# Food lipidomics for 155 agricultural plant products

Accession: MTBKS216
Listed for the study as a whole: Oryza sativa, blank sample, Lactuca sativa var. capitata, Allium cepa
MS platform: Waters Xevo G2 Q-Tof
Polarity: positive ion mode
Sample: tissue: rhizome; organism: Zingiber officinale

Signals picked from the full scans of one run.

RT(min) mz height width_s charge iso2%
6.59 167.033 4.4e2 5 - -
6.59 1074.856 4.0e2 5 - -
6.60 1001.793 1.2e3 6 - -
6.60 1211.922 1.2e3 6 - -
6.60 718.671 7.0e2 3 - -
6.60 1168.904 4.1e2 3 - -
6.60 1385.939 3.9e2 5 - -
6.61 1148.874 1.5e3 4 - -
6.61 628.569 9.2e2 5 - -
6.61 809.674 5.9e2 6 - -
6.61 1199.888 5.6e2 8 - -
6.61 1040.857 5.5e2 6 - -
6.61 1283.949 4.5e2 6 - -
6.61 1368.995 4.4e2 8 - -
6.61 1139.878 3.7e2 7 - -
6.61 125.106 3.7e2 8 - -
6.61 783.735 3.4e2 3 - -
6.62 1000.807 1.9e3 6 - -
6.62 982.730 1.3e3 15 - -
6.62 1203.907 9.0e2 8 - -
6.62 429.324 8.9e2 6 - -
6.62 980.709 7.3e2 13 1 -
6.62 715.495 7.0e2 5 - -
6.62 1110.814 5.3e2 5 - -
6.62 1199.923 4.1e2 7 - -
6.65 1170.849 9.5e2 8 - -
6.65 1122.805 8.7e2 9 - -
6.65 1298.935 7.8e2 8 - -
6.65 1124.816 7.0e2 5 1 -
6.65 887.706 6.9e2 4 - -
6.65 1385.960 5.2e2 10 - -
6.66 1174.883 1.5e3 8 - -
6.66 1159.875 1.1e3 10 - -
6.66 1468.988 6.7e2 5 - -
6.66 1151.826 6.4e2 4 - -
6.66 1298.955 6.0e2 8 - -
6.66 1082.831 3.3e2 7 - -
6.67 1022.746 6.3e2 4 - -
6.67 190.957 6.3e2 22 - -
6.67 128.108 4.7e2 5 - -
6.69 998.727 1.4e3 6 - -
6.69 1139.845 8.8e2 7 - -
6.69 760.578 5.6e2 6 - -
6.69 1083.840 4.8e2 7 - -
6.69 415.264 4.5e2 5 - -
6.69 889.768 4.1e2 4 - -
6.69 1008.723 4.0e2 8 - -
6.69 1282.939 3.9e2 4 - -
6.70 1031.787 1.6e3 4 - -
6.70 691.511 1.3e3 14 1 -
6.70 1467.028 1.1e3 5 - -
6.70 1110.847 8.2e2 6 - -
6.70 1187.895 6.3e2 4 - -
6.70 1156.878 5.2e2 6 - -
6.70 1185.904 5.1e2 8 - -
6.71 1447.941 1.2e3 5 - -
6.71 1068.841 8.7e2 4 - -
6.71 1113.859 7.3e2 6 - -
6.71 859.707 5.7e2 3 - -
6.71 1047.770 5.6e2 3 - -
6.71 1144.845 4.6e2 6 - -
6.72 1170.868 7.1e2 8 - -
6.72 1092.850 6.6e2 11 - -
6.72 1141.847 5.8e2 4 - -
6.72 786.585 5.5e2 4 - -
6.72 673.482 5.5e2 5 - -
6.72 301.215 5.2e2 7 - -
6.72 984.753 3.5e2 6 - -
6.73 899.714 1.1e3 3 - -
6.73 930.776 1.1e3 6 - -
6.73 1150.844 1.0e3 11 - -
6.73 149.024 8.6e2 12 - -
6.73 1449.971 7.1e2 3 - -
6.73 1097.848 5.8e2 5 - -
6.73 1188.894 4.5e2 3 - -
6.73 1300.956 3.8e2 3 - -
6.74 1151.867 8.5e2 7 1 45
6.74 1029.840 8.3e2 3 - -
6.74 886.659 5.6e2 7 - -
6.74 111.091 5.4e2 4 - -
6.74 1201.890 5.4e2 4 - -
6.74 301.221 5.1e2 8 - -
6.74 1184.871 5.1e2 4 - -
6.74 715.524 4.9e2 4 - -
6.74 151.123 4.2e2 10 - -
6.75 1154.844 1.8e3 16 - -
6.75 871.701 1.0e3 5 - -
6.75 1107.777 3.3e2 7 - -
6.76 1057.776 7.1e2 2 - -
6.76 1090.814 4.3e2 3 - -
6.76 981.716 4.0e2 12 - -
6.76 1128.861 1.0e3 12 1 -
6.76 931.777 6.9e2 4 - -
6.76 930.765 6.4e2 5 - -
6.76 1156.848 6.2e2 14 - -
6.76 1201.927 6.1e2 4 - -
6.76 1467.959 5.2e2 3 - -
6.76 1176.836 4.9e2 5 - -
6.76 1469.990 4.1e2 5 - -
6.76 1176.812 4.6e2 8 - -
